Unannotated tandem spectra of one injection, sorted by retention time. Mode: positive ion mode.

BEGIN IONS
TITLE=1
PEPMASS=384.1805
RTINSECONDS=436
255.236 100
186.084 92
256.233 85
213.023 77
349.238 75
277.091 71
382.324 63
223.062 55
343.321 54
365.146 45
143.014 43
235.202 32
END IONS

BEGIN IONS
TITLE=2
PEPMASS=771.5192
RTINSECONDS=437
255.233 100
103.074 18
256.232 17
235.149 16
677.500 16
700.360 14
198.147 13
427.241 12
89.049 12
457.184 11
628.531 11
349.257 11
283.257 10
421.272 10
346.203 10
279.173 9
476.169 9
224.976 9
END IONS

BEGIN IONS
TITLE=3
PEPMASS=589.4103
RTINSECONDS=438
397.245 100
179.120 83
242.115 68
233.078 62
278.115 62
90.053 61
341.840 59
587.347 57
587.666 52
394.826 49
427.320 48
555.870 41
475.321 35
95.079 33
587.427 33
570.122 25
451.149 22
394.211 17
END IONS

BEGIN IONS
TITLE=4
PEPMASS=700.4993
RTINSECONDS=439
255.232 100
256.233 15
257.235 5
103.073 5
END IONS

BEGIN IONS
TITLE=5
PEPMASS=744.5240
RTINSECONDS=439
255.231 100
256.231 19
736.748 12
467.250 10
739.024 10
557.771 10
103.071 10
483.873 9
394.749 7
404.889 7
412.817 7
479.935 7
728.483 7
564.617 7
727.534 6
505.405 6
236.152 6
687.109 6
END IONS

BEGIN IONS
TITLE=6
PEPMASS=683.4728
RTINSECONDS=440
255.231 100
256.234 12
191.123 7
103.078 7
681.467 6
387.302 5
667.421 5
147.101 4
147.129 4
346.101 4
681.759 4
311.299 4
680.546 4
307.133 4
432.344 3
257.233 3
333.191 3
278.922 3
END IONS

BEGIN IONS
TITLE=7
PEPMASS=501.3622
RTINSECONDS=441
239.233 100
261.855 99
498.291 84
322.764 76
417.718 75
227.134 68
438.823 66
364.822 64
339.218 59
499.281 59
413.220 50
442.211 41
499.748 40
395.232 27
END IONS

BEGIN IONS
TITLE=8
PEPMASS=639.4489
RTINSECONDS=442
255.233 100
256.231 19
147.099 12
191.176 10
175.115 8
255.270 8
191.126 8
103.080 7
639.456 7
259.172 7
311.290 7
556.203 6
312.833 6
216.925 6
461.829 6
247.951 5
529.914 5
604.518 5
END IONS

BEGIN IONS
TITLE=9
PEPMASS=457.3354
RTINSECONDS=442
457.340 100
411.846 29
312.226 20
84.051 17
162.134 16
413.223 16
77.053 16
427.330 16
437.131 15
205.087 14
332.797 10
390.906 9
430.843 9
455.314 9
END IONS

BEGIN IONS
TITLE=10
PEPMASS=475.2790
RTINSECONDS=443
307.111 100
419.240 62
363.178 57
251.046 52
312.206 50
398.875 31
360.789 23
473.311 23
115.070 23
192.180 20
448.880 18
421.296 18
269.242 18
190.094 17
443.303 17
421.277 17
252.045 17
456.185 16
END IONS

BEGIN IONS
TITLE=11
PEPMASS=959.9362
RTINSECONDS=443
402.037 100
547.125 98
921.065 87
311.232 84
876.608 67
593.187 63
511.869 61
747.976 61
419.209 52
706.700 51
833.364 48
957.576 48
956.605 46
388.391 45
843.554 43
788.609 38
957.977 38
397.389 36
END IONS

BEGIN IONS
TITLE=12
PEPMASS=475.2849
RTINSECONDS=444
363.172 100
307.111 75
251.051 71
419.237 56
420.240 54
226.080 38
364.175 30
283.892 28
179.068 24
430.330 24
308.112 21
309.119 20
359.959 19
473.321 18
410.856 17
144.104 16
252.054 15
433.363 14
END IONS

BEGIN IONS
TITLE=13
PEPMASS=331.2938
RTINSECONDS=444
272.993 100
241.942 91
148.091 69
315.884 67
313.278 56
314.234 52
295.209 40
283.080 18
END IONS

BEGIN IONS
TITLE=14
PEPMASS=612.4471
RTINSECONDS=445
255.231 100
256.232 10
177.111 4
372.798 3
311.290 3
208.175 3
END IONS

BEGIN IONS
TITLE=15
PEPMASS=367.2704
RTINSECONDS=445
365.142 100
362.083 93
356.087 71
193.946 63
365.713 63
311.269 59
348.842 57
253.047 54
300.883 54
217.040 48
351.324 46
131.870 15
279.333 15
END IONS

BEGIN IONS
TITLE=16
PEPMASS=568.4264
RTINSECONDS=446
255.231 100
256.234 20
551.410 5
103.078 4
END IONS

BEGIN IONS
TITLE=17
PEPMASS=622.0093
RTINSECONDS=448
620.388 100
311.294 59
245.943 42
455.984 31
237.066 31
190.159 28
394.021 26
393.982 25
507.277 25
440.378 24
558.399 22
619.357 22
184.962 22
289.937 22
331.006 22
232.918 21
538.745 21
618.410 21
END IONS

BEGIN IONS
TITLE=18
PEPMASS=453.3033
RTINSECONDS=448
196.080 100
411.185 70
433.277 64
158.959 53
451.330 50
409.378 25
436.969 23
227.023 19
135.979 18
END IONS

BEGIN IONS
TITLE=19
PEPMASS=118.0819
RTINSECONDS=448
118.083 100
END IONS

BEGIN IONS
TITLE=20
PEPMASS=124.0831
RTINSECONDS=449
124.087 100
124.040 15
123.097 11
124.173 3
END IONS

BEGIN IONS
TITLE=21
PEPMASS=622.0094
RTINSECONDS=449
620.396 100
245.933 50
415.976 48
539.996 39
477.981 36
579.414 35
617.356 33
475.990 33
455.985 32
363.911 30
311.293 28
413.971 25
619.378 25
398.958 25
393.914 24
247.935 23
287.938 23
144.076 21
END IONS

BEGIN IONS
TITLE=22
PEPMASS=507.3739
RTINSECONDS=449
255.231 100
147.101 44
256.233 32
441.986 31
300.160 30
193.198 26
352.193 24
488.072 23
258.165 21
498.501 21
179.122 21
233.064 20
103.074 20
334.188 19
470.792 19
332.177 16
420.826 16
445.262 15
END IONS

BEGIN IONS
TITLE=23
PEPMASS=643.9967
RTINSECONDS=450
642.406 100
644.006 39
358.791 16
585.245 15
397.109 14
311.295 11
515.399 10
376.935 9
492.868 8
370.870 8
384.898 8
640.669 7
536.251 7
480.806 7
554.242 6
550.245 6
562.410 6
442.233 5
END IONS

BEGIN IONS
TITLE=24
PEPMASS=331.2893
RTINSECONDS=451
131.088 100
313.292 69
259.151 59
329.186 53
117.073 42
289.256 38
281.889 31
329.229 31
95.014 23
221.243 14
END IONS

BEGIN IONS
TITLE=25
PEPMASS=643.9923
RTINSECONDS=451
642.401 100
311.291 52
642.444 47
312.301 39
422.812 31
133.096 28
178.116 25
642.200 23
337.239 22
213.111 21
430.796 20
335.925 18
255.203 18
252.147 17
641.390 16
421.374 15
457.357 15
626.748 13
END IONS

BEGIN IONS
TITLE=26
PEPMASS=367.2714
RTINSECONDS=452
138.944 100
365.193 74
233.003 71
320.854 64
325.307 57
END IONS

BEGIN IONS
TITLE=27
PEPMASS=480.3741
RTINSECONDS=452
255.231 100
256.245 12
373.243 11
462.386 10
437.991 9
423.303 9
407.290 8
462.322 8
331.167 7
321.232 6
414.813 6
450.852 6
465.233 5
453.093 5
447.786 4
END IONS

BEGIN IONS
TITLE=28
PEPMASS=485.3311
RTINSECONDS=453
137.136 100
367.701 92
341.322 90
267.267 86
483.201 83
321.664 81
352.888 80
195.139 78
470.346 78
372.365 74
483.379 73
203.085 72
253.908 66
398.311 66
452.709 65
312.290 64
472.755 64
368.206 63
END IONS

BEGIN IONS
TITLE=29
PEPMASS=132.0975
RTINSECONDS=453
132.100 100
115.961 26
86.096 23
100.011 23
118.965 22
106.014 19
88.024 18
109.013 15
111.023 14
104.882 8
112.012 7
END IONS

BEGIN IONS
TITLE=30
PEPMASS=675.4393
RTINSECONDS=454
672.940 100
672.434 94
593.692 81
311.298 72
657.147 62
453.262 59
673.928 59
673.419 57
321.862 56
432.006 56
125.093 51
485.365 49
307.091 45
642.401 44
540.261 43
528.413 42
672.220 42
210.949 41
END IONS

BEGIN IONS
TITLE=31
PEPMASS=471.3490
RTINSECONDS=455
313.208 100
391.338 87
295.121 86
418.812 84
290.089 76
469.387 71
323.219 67
325.267 64
109.096 63
386.222 57
467.113 50
400.722 48
395.104 46
452.146 46
451.329 45
340.836 39
429.230 39
223.206 16
END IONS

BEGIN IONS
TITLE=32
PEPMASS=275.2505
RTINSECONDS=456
257.249 100
258.249 44
217.071 22
266.952 20
131.108 19
129.093 18
217.115 14
174.152 13
257.213 13
250.875 12
236.198 11
273.158 11
256.138 10
235.958 9
END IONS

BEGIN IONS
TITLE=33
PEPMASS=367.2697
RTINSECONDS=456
313.172 100
332.208 84
265.095 83
101.071 80
343.210 23
282.867 18
END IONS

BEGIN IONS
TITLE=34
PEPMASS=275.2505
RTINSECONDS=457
257.247 100
241.935 35
215.094 32
257.085 30
210.960 30
259.254 26
238.220 24
135.099 22
263.295 21
215.898 21
134.006 18
255.894 15
258.244 10
146.960 6
END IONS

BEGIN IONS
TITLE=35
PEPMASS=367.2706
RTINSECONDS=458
189.051 100
330.127 34
257.782 24
210.042 19
END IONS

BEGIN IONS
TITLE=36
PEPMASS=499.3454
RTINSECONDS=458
377.043 100
143.012 96
457.329 85
497.415 85
381.908 68
496.318 56
311.278 55
389.258 50
354.325 49
392.055 44
497.343 42
END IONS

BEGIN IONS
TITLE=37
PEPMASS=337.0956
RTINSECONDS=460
190.900 100
277.110 98
313.300 86
279.032 69
END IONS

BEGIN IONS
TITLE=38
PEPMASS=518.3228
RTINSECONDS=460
424.472 100
141.164 79
297.281 69
451.990 64
256.924 62
117.092 59
329.194 56
473.570 56
507.490 56
391.207 53
498.525 51
127.158 47
395.223 46
395.717 41
479.919 39
515.353 39
463.247 38
515.394 36
END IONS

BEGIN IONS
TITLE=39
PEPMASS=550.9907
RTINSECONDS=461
536.995 100
538.008 54
113.059 43
293.891 43
385.895 41
202.105 36
330.924 36
388.283 32
309.268 32
362.923 31
528.504 31
539.009 31
169.209 30
339.291 30
549.311 29
385.228 29
391.751 28
530.814 28
END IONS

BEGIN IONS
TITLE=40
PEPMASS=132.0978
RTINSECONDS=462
132.099 100
86.095 74
110.018 63
111.020 26
114.952 24
117.953 22
124.961 17
126.958 13
119.153 5
END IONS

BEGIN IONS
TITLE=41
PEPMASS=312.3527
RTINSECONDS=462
97.100 100
310.160 61
155.976 44
253.158 15
END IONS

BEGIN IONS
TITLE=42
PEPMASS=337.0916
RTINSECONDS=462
251.969 100
295.217 93
335.249 78
335.066 74
335.207 59
163.079 28
233.178 26
END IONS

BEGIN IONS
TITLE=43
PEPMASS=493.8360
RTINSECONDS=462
133.086 100
491.312 52
327.155 52
254.139 50
327.202 50
308.916 47
373.220 44
457.391 44
469.842 40
210.117 37
110.073 35
414.323 32
179.118 31
141.159 30
282.832 30
271.226 29
432.066 23
193.850 10
END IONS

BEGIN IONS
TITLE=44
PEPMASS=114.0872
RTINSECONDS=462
92.394 100
END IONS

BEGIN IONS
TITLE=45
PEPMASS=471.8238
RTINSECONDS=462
85.101 100
409.344 85
335.000 75
306.983 75
133.972 62
337.103 62
469.363 61
371.209 60
211.107 58
253.059 52
424.328 45
199.168 24
450.835 22
373.274 16
249.113 13
END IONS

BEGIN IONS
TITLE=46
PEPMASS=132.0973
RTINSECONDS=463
132.099 100
86.093 34
108.521 15
99.714 6
END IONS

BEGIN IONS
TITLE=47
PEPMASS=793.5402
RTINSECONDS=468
473.429 100
135.113 81
791.560 80
549.359 77
183.120 61
344.789 61
538.759 57
133.102 55
791.359 51
566.183 48
776.380 48
277.895 45
273.889 43
385.268 43
479.240 43
397.262 42
693.464 42
790.593 42
END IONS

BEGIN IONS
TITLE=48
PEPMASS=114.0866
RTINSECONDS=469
114.090 100
114.053 24
113.068 8
END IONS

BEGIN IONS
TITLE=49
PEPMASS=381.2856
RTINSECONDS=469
131.070 100
152.060 95
213.968 82
356.368 79
303.114 78
310.306 71
227.057 38
109.860 23
END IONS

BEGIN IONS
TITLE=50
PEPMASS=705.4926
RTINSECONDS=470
233.174 100
390.247 93
703.479 92
698.854 87
702.546 81
199.130 80
702.490 79
622.034 77
451.706 75
630.310 75
459.310 68
395.750 64
643.992 62
675.470 53
490.709 48
487.339 33
695.510 27
409.025 25
END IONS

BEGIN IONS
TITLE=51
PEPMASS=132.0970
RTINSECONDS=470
86.095 100
99.510 43
113.961 25
86.493 10
87.562 8
END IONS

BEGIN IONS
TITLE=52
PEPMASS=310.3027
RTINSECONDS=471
293.273 100
232.938 79
155.058 78
179.140 68
216.846 61
97.062 59
291.268 59
273.257 54
267.104 42
247.271 16
230.934 12
END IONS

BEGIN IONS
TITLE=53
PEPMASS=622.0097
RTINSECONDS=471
618.457 100
619.463 81
540.007 80
349.970 39
176.955 33
331.947 32
333.938 32
204.976 32
589.544 30
101.094 29
310.990 29
428.786 28
193.117 26
556.298 26
269.938 25
539.288 24
252.925 23
311.289 23
END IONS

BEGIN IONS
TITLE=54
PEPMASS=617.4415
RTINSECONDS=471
615.451 100
434.965 51
604.624 40
417.693 37
614.517 35
614.432 34
599.469 33
453.745 32
514.820 31
506.345 31
572.208 30
233.167 29
307.168 29
133.097 28
579.121 27
338.779 26
481.706 26
581.376 25
END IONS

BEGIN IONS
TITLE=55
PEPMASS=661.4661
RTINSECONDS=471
659.468 100
658.459 85
109.068 61
302.714 57
625.840 40
361.179 37
550.647 35
261.871 30
511.769 28
422.774 27
622.217 25
657.279 24
657.533 23
552.654 22
441.368 20
644.616 18
577.684 17
346.329 15
END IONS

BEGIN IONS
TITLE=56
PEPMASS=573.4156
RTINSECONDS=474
308.001 100
274.879 85
258.158 82
420.709 73
195.094 70
285.082 70
571.480 69
539.482 64
368.708 60
570.397 58
275.159 56
293.179 52
371.295 49
557.790 42
425.364 40
311.353 37
457.273 33
571.404 31
END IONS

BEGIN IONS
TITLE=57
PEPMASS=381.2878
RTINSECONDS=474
203.256 100
359.816 91
261.111 63
322.856 63
356.121 17
END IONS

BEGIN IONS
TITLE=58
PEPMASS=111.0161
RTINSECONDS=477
88.003 100
78.997 42
END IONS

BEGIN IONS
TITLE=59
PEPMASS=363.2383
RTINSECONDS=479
179.104 100
106.036 97
230.007 88
251.137 86
303.856 75
140.067 68
185.890 67
135.112 66
139.001 64
282.093 53
105.929 15
324.288 13
300.888 12
END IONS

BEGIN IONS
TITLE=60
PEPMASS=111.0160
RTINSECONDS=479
100.013 100
88.001 87
98.958 62
END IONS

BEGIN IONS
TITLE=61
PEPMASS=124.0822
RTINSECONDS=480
108.538 100
END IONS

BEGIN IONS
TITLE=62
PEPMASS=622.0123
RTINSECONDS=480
289.964 100
227.925 80
264.929 72
540.015 69
351.983 68
619.427 66
475.995 65
286.194 64
244.924 62
253.037 61
240.864 58
311.959 54
501.858 52
579.819 49
229.926 48
239.094 48
246.980 46
413.969 42
END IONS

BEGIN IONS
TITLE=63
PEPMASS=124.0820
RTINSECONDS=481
124.085 100
123.089 11
124.039 11
END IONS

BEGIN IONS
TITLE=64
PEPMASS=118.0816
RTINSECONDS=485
118.084 100
89.258 3
END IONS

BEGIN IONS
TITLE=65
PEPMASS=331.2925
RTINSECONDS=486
127.146 100
77.004 95
302.814 95
165.090 90
308.103 90
95.013 80
313.290 78
329.190 54
END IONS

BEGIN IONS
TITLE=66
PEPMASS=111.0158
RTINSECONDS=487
106.013 100
101.011 97
101.945 91
93.959 38
END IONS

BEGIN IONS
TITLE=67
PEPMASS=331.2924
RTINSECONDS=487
257.246 100
95.013 92
284.813 82
162.905 71
295.282 61
313.127 61
302.819 41
143.137 36
END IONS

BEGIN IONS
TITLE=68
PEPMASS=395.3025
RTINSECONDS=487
393.296 100
162.904 26
305.214 25
244.963 24
343.332 20
168.923 18
370.967 18
392.334 8
351.381 7
END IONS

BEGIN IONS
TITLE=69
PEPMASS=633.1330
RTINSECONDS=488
356.075 100
115.075 83
531.401 73
298.883 64
80.949 62
299.136 56
192.000 55
129.043 50
208.034 50
311.288 50
501.312 48
493.348 47
582.983 42
357.078 41
597.372 41
373.083 39
572.816 39
615.588 39
END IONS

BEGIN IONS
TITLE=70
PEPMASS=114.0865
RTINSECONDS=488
114.093 100
113.093 31
113.067 29
113.107 21
END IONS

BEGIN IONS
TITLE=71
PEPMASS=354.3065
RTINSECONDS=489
331.302 100
241.825 52
283.271 47
238.030 36
352.356 35
163.113 32
350.327 24
171.117 8
349.309 8
END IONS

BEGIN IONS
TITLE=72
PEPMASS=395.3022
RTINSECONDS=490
393.295 100
303.040 44
337.232 40
192.962 38
151.095 36
183.023 33
353.293 28
391.858 18
284.093 9
388.230 8
END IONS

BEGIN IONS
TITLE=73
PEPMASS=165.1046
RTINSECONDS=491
165.103 100
150.103 37
118.688 8
126.247 8
160.653 8
161.130 8
END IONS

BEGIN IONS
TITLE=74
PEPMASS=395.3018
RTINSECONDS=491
277.205 100
170.996 81
87.040 76
235.966 68
321.349 67
296.786 59
377.326 57
351.235 56
393.302 36
228.929 29
368.421 22
334.125 20
331.182 19
303.001 18
345.944 18
375.753 18
END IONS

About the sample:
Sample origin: Homo sapiens
Acquired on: maXis
Method: C18 reverse phase, ESI positive, maXis
Extract: ethanol-water 1:1
Clinical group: healthy
Material: facial skin swab
Data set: Shiseido skin samples
Tags: skin, beauty products
